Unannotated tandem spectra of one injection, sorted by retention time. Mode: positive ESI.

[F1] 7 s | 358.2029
mass | Relative intensity
88.114 | 2
98.976 | 6
149.023 | 3
167.085 | 2
214.956 | 3
229.044 | 4
256.964 | 91
274.979 | 3
297.993 | 3
313.154 | 3
317.023 | 4
341.094 | 100
341.232 | 6
358.203 | 29

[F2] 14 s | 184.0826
mass | Relative intensity
72.081 | 3
82.997 | 100
84.081 | 9
96.078 | 4
101.007 | 52
113.106 | 5
124.022 | 65
124.077 | 3
125.106 | 15
142.082 | 2
143.015 | 9
143.053 | 47
167.036 | 6
167.059 | 3

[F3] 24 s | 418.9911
mass | Relative intensity
90.975 | 3
104.992 | 38
172.978 | 14
186.995 | 80
254.982 | 84
255.059 | 2
268.997 | 100
336.997 | 3
337.057 | 3
351.006 | 3
358.971 | 3
359.010 | 3
418.991 | 94

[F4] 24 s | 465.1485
mass | Relative intensity
104.992 | 6
186.995 | 17
268.997 | 2
301.141 | 100
465.146 | 14

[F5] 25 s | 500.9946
mass | Relative intensity
104.993 | 10
172.979 | 5
186.995 | 41
254.981 | 33
255.060 | 2
268.997 | 81
336.987 | 5
337.054 | 3
351.002 | 8
418.987 | 39
433.002 | 17
440.937 | 2
500.987 | 100

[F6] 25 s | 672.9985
mass | Relative intensity
262.981 | 30
269.003 | 3
344.985 | 100
426.985 | 11
427.146 | 3
432.997 | 3
500.985 | 2
508.954 | 2
508.991 | 65
590.992 | 17
612.926 | 2
612.982 | 2
673.000 | 74

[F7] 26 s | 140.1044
mass | Relative intensity
54.988 | 29
96.078 | 17
98.976 | 100
140.106 | 92

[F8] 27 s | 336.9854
mass | Relative intensity
59.063 | 100
90.980 | 3
104.993 | 21
128.956 | 7
172.981 | 6
186.996 | 30
254.983 | 44
255.058 | 6
255.129 | 3
266.144 | 4
267.994 | 6
269.002 | 36
277.195 | 3
279.095 | 9

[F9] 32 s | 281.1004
mass | Relative intensity
119.048 | 10
121.031 | 6
122.029 | 3
127.040 | 3
149.023 | 56
150.026 | 90
151.028 | 100
161.002 | 5
202.054 | 6
205.089 | 3
206.092 | 12
207.091 | 24
221.019 | 4
281.100 | 16

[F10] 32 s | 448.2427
mass | Relative intensity
59.062 | 13
60.064 | 5
62.060 | 2
88.110 | 1
105.069 | 8
121.061 | 3
133.065 | 2
297.127 | 2
387.175 | 10
413.173 | 7
431.182 | 2
431.197 | 9
431.221 | 6
448.240 | 100

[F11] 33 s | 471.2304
mass | Relative intensity
59.062 | 18
85.075 | 4
263.024 | 3
411.159 | 8
471.233 | 100

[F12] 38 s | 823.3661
mass | Relative intensity
409.161 | 28
437.193 | 100
823.364 | 44

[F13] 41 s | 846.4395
mass | Relative intensity
119.085 | 9
135.081 | 2
281.138 | 5
415.212 | 100
432.238 | 63
846.436 | 49

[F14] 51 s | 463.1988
mass | Relative intensity
59.064 | 50
280.923 | 9
298.954 | 22
301.139 | 13
338.891 | 10
342.015 | 24
358.924 | 25
380.956 | 31
400.873 | 11
430.099 | 23
444.788 | 16
446.111 | 25
446.262 | 16
463.201 | 100

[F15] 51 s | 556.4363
mass | Relative intensity
89.062 | 1
133.082 | 1
133.091 | 5
177.110 | 2
221.142 | 3
283.179 | 2
371.225 | 27
469.037 | 2
539.410 | 5
556.440 | 100

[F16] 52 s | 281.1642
mass | Relative intensity
98.978 | 2
113.072 | 2
121.030 | 4
122.030 | 3
123.032 | 3
149.022 | 55
150.026 | 82
151.028 | 100
205.086 | 5
206.089 | 11
207.091 | 22
281.167 | 35

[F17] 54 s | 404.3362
mass | Relative intensity
93.072 | 2
105.071 | 24
121.065 | 17
147.063 | 3
191.180 | 4
267.122 | 17
281.106 | 4
369.174 | 5
369.227 | 2
369.263 | 3
387.180 | 100
404.338 | 37

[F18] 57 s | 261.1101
mass | Relative intensity
59.062 | 4
98.975 | 43
98.985 | 6
99.978 | 8
140.003 | 18
141.001 | 10
158.995 | 9
159.031 | 20
160.002 | 5
201.036 | 7
201.064 | 22
219.048 | 4
244.192 | 8
261.112 | 100

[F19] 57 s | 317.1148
mass | Relative intensity
59.064 | 1
98.973 | 6
98.980 | 1
142.087 | 2
196.938 | 4
214.950 | 6
256.961 | 51
256.986 | 2
257.194 | 9
257.208 | 1
258.247 | 2
282.248 | 9
317.117 | 100

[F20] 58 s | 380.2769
mass | Relative intensity
60.084 | 3
102.126 | 100
149.018 | 4
213.971 | 6
214.952 | 6
251.034 | 2
251.049 | 3
259.991 | 3
260.966 | 6
279.099 | 5
279.161 | 3
338.968 | 8
338.992 | 4
363.289 | 5

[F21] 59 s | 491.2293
mass | Relative intensity
59.062 | 19
283.093 | 1
312.916 | 2
366.873 | 1
370.902 | 2
430.919 | 7
430.960 | 2
433.167 | 1
491.233 | 100

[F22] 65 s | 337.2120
mass | Relative intensity
59.063 | 100
216.947 | 12
279.093 | 9
337.211 | 62

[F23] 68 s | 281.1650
mass | Relative intensity
98.975 | 4
122.030 | 5
149.023 | 46
150.026 | 60
151.028 | 100
158.996 | 4
160.031 | 3
161.015 | 8
206.093 | 10
207.090 | 19
248.975 | 2
263.238 | 2

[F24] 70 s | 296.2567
mass | Relative intensity
121.028 | 3
149.023 | 100
205.085 | 19
279.160 | 26
296.255 | 15

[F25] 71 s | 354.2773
mass | Relative intensity
59.065 | 7
88.113 | 77
103.073 | 6
172.113 | 2
175.130 | 14
176.112 | 2
180.979 | 4
271.940 | 7
276.922 | 5
318.031 | 3
319.195 | 3
337.216 | 3
337.230 | 4
354.278 | 100

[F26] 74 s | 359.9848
mass | Relative intensity
59.991 | 3
88.022 | 9
105.033 | 4
116.053 | 31
163.075 | 22
214.953 | 12
258.967 | 3
299.957 | 2
301.138 | 22
302.147 | 4
319.025 | 2
343.102 | 4
343.155 | 6
359.986 | 100

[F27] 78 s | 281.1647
mass | Relative intensity
93.034 | 2
121.026 | 2
121.036 | 2
122.034 | 5
123.033 | 4
149.022 | 57
150.026 | 87
151.028 | 100
205.088 | 4
206.093 | 7
207.092 | 17
281.164 | 34

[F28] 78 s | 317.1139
mass | Relative intensity
59.061 | 1
98.982 | 2
136.925 | 2
197.047 | 3
256.265 | 5
256.954 | 11
256.966 | 16
272.143 | 2
274.975 | 4
280.877 | 1
282.246 | 1
298.953 | 5
299.201 | 3
317.117 | 100

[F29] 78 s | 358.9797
mass | Relative intensity
88.021 | 5
116.053 | 12
211.963 | 4
254.988 | 2
256.950 | 2
257.971 | 2
298.948 | 7
298.968 | 7
301.138 | 13
342.105 | 25
358.976 | 100

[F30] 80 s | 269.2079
mass | Relative intensity
93.068 | 6
104.993 | 5
127.110 | 4
164.949 | 22
166.952 | 100
168.071 | 8
186.995 | 20
250.960 | 5
251.198 | 9
251.225 | 6
252.157 | 7
252.185 | 22
252.211 | 5
269.208 | 97

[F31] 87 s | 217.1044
mass | Relative intensity
83.044 | 3
98.975 | 55
111.046 | 11
115.955 | 3
127.078 | 6
133.967 | 3
155.069 | 14
157.015 | 9
158.013 | 26
175.982 | 12
217.103 | 100

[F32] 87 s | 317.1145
mass | Relative intensity
59.062 | 1
88.110 | 1
98.975 | 6
210.990 | 3
256.963 | 42
282.258 | 3
317.117 | 100

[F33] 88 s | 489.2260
mass | Relative intensity
105.071 | 24
249.115 | 6
297.043 | 3
309.004 | 2
368.875 | 2
369.177 | 15
383.151 | 11
392.347 | 3
428.897 | 3
428.992 | 4
429.219 | 3
429.259 | 3
429.924 | 3
489.231 | 100

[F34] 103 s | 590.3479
mass | Relative intensity
88.113 | 23
133.082 | 1
177.109 | 1
279.170 | 1
291.233 | 2
427.305 | 1
486.138 | 1
493.426 | 2
503.237 | 1
510.439 | 3
530.177 | 3
573.398 | 3
573.419 | 2
590.349 | 100

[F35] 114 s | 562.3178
mass | Relative intensity
105.072 | 2
119.084 | 17
133.061 | 1
249.112 | 1
263.123 | 7
263.137 | 1
293.103 | 2
383.187 | 6
397.165 | 2
397.209 | 3
502.001 | 1
517.262 | 36
560.531 | 2
562.314 | 100

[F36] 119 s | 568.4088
mass | Relative intensity
104.107 | 2
184.073 | 11
492.344 | 6
510.355 | 100
568.408 | 15

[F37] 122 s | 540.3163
mass | Relative intensity
104.106 | 16
162.956 | 2
203.012 | 7
261.104 | 1
261.118 | 2
262.083 | 7
262.110 | 7
294.907 | 4
309.209 | 1
473.267 | 13
489.260 | 3
532.337 | 23
532.359 | 6
540.324 | 100

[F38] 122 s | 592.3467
mass | Relative intensity
104.106 | 7
327.296 | 3
473.251 | 6
473.273 | 2
473.298 | 2
476.287 | 4
494.316 | 1
532.336 | 33
533.283 | 3
534.341 | 2
540.315 | 7
540.332 | 6
540.832 | 2
592.351 | 100

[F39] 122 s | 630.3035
mass | Relative intensity
262.085 | 3
304.020 | 2
360.047 | 2
378.070 | 3
473.260 | 7
489.238 | 2
510.357 | 5
514.257 | 2
527.206 | 37
532.337 | 28
548.315 | 17
570.279 | 3
571.223 | 2
630.308 | 100

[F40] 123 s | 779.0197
mass | Relative intensity
104.106 | 3
457.290 | 5
473.265 | 23
516.368 | 34
532.339 | 100
533.343 | 11

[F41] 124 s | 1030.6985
mass | Relative intensity
104.108 | 1
473.257 | 1
510.357 | 8
524.355 | 1
532.337 | 6
1019.637 | 2
1019.705 | 41
1020.687 | 2
1020.724 | 2
1027.396 | 1
1030.689 | 100

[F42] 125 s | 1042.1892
mass | Relative intensity
104.107 | 2
473.261 | 32
474.266 | 4
532.336 | 100
533.340 | 32
1042.186 | 78

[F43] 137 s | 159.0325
mass | Relative intensity
54.988 | 20
98.977 | 100
116.990 | 2
141.101 | 5

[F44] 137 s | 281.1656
mass | Relative intensity
121.027 | 5
123.033 | 4
149.024 | 64
150.027 | 100
151.028 | 99
205.081 | 5
206.089 | 11
207.091 | 24
281.164 | 37

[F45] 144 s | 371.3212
mass | Relative intensity
59.063 | 100
88.113 | 9
111.045 | 6
129.054 | 25
147.067 | 9
164.952 | 6
166.952 | 26
259.190 | 11
266.979 | 11
268.258 | 6
268.977 | 91
354.306 | 8
355.080 | 10
371.317 | 64

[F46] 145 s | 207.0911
mass | Relative intensity
105.034 | 9
105.068 | 28
133.103 | 11
135.118 | 21
147.113 | 17
149.018 | 22
150.033 | 28
151.022 | 11
151.034 | 36
164.956 | 18
165.959 | 100
189.088 | 19
190.999 | 13
193.956 | 25

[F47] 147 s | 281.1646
mass | Relative intensity
98.976 | 4
121.027 | 3
122.032 | 5
123.033 | 3
149.023 | 58
150.026 | 79
151.028 | 100
205.082 | 4
206.084 | 7
206.099 | 2
207.091 | 20
281.164 | 31

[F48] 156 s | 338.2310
mass | Relative intensity
59.063 | 100
60.066 | 18
60.083 | 14
101.064 | 3
149.019 | 4
279.155 | 5
280.098 | 5
293.178 | 2
296.954 | 6
321.218 | 3
321.255 | 3

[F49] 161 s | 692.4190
mass | Relative intensity
119.085 | 7
259.168 | 2
295.117 | 2
301.142 | 2
413.267 | 4
414.272 | 6
541.313 | 3
545.251 | 7
563.264 | 14
601.311 | 3
675.386 | 100
692.414 | 76

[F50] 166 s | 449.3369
mass | Relative intensity
59.062 | 58
265.125 | 2
354.946 | 2
370.914 | 2
388.935 | 4
449.338 | 100

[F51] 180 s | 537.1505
mass | Relative intensity
207.027 | 20
281.060 | 21
355.069 | 44
355.087 | 23
371.102 | 100
372.938 | 19
432.936 | 33
474.870 | 17
484.880 | 18
492.845 | 18
492.999 | 18
500.914 | 18
520.128 | 40
537.154 | 25

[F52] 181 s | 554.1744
mass | Relative intensity
207.033 | 8
223.064 | 21
267.000 | 13
281.050 | 17
297.081 | 5
341.023 | 2
355.069 | 57
371.100 | 100
429.087 | 2
445.118 | 3
519.139 | 5
537.146 | 11
554.174 | 32

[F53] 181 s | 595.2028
mass | Relative intensity
59.064 | 18
256.959 | 1
317.112 | 16
507.025 | 1
534.991 | 1
535.086 | 1
535.135 | 2
535.148 | 2
595.200 | 100

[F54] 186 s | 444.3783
mass | Relative intensity
59.063 | 23
185.116 | 6
297.248 | 2
301.146 | 4
309.202 | 6
310.216 | 14
315.246 | 3
324.244 | 3
384.239 | 2
384.255 | 2
409.221 | 1
427.296 | 2
427.378 | 12
444.377 | 100

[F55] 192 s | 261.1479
mass | Relative intensity
98.976 | 96
99.979 | 78
139.999 | 26
140.010 | 26
141.039 | 34
158.003 | 9
159.001 | 100
159.028 | 27
159.995 | 41
160.043 | 55
201.036 | 10
201.061 | 77
261.146 | 12

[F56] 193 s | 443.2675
mass | Relative intensity
309.209 | 83
323.221 | 2
327.221 | 2
383.245 | 11
443.263 | 100

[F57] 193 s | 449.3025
mass | Relative intensity
59.062 | 15
104.992 | 8
315.223 | 8
367.281 | 100
389.264 | 22

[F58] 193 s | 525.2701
mass | Relative intensity
213.002 | 5
367.276 | 5
391.217 | 21
405.232 | 3
465.247 | 100
525.270 | 43

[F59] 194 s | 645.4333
mass | Relative intensity
301.140 | 100
367.282 | 13
645.432 | 23

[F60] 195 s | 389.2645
mass | Relative intensity
59.064 | 12
69.073 | 3
111.040 | 10
111.092 | 43
129.050 | 11
137.021 | 18
149.020 | 25
167.034 | 29
263.012 | 10
279.155 | 16
315.226 | 100
329.251 | 23
371.312 | 12
372.317 | 82

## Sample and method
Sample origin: Mus musculus
Run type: standard
Material: lipid standards
Strain: C57BL/6
Project: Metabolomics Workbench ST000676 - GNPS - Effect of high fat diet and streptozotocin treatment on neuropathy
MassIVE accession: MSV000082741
